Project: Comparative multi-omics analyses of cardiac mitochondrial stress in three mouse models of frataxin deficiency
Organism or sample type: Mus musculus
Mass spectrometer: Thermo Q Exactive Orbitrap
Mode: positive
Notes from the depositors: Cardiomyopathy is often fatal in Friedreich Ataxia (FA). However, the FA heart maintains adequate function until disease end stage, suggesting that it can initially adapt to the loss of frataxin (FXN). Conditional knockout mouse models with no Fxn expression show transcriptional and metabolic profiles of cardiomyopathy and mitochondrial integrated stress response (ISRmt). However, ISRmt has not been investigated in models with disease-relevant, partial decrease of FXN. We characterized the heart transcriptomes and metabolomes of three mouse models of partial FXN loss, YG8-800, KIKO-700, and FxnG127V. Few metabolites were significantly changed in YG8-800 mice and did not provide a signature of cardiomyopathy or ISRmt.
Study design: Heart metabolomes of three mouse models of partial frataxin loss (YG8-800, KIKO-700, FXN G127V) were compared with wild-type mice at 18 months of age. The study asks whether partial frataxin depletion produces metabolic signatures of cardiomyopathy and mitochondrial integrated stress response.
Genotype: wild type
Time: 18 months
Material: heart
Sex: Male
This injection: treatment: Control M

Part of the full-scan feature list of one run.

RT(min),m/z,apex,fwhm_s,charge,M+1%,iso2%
10.45,149.038,4.0e5,16,-,-,-
10.45,413.998,3.3e5,14,-,-,-
10.45,239.081,3.2e5,7,-,-,-
10.45,505.058,2.8e5,7,-,-,-
10.45,251.019,2.4e5,13,-,-,-
10.45,189.030,2.3e5,11,-,-,-
10.45,380.112,2.0e5,14,-,-,-
10.45,270.010,1.9e5,7,-,-,-
10.45,830.629,1.8e5,8,-,-,-
10.45,213.098,1.7e5,18,-,-,-
10.45,345.078,1.7e5,19,-,-,-
10.45,398.021,1.7e5,13,-,-,-
10.47,130.061,2.3e5,22,-,-,-
10.47,884.622,1.1e5,9,-,-,-
10.47,955.643,7.2e4,6,-,-,-
10.47,83.453,6.9e4,8,-,-,-
10.49,147.062,4.0e5,11,-,-,-
10.49,630.074,3.2e5,12,-,-,-
10.49,144.045,2.5e5,13,-,-,-
10.49,130.086,2.2e5,27,-,-,-
10.51,111.055,3.9e5,141,-,-,-
10.51,168.048,3.5e5,15,-,-,-
10.51,645.104,2.5e5,11,-,-,-
10.51,697.601,1.0e5,12,-,-,-
10.51,380.043,9.0e4,12,-,-,-
10.51,71.902,8.2e4,11,-,-,-
10.53,895.134,2.9e5,13,-,-,-
10.53,959.671,2.6e5,11,1,71,-
10.53,144.048,2.2e5,18,-,-,-
10.53,128.013,2.2e5,18,-,-,-
10.53,379.050,2.1e5,11,-,-,-
10.53,100.050,1.9e5,27,-,-,-
10.53,122.083,1.0e5,15,-,-,-
10.53,128.070,9.0e4,8,-,-,-
10.55,254.036,3.1e5,14,-,-,-
10.55,260.135,2.2e5,14,-,-,-
10.55,900.164,9.5e4,9,-,-,-
10.57,593.416,7.4e4,13,-,-,-
10.59,126.034,3.5e5,19,-,-,-
10.59,126.008,3.3e5,16,-,-,-
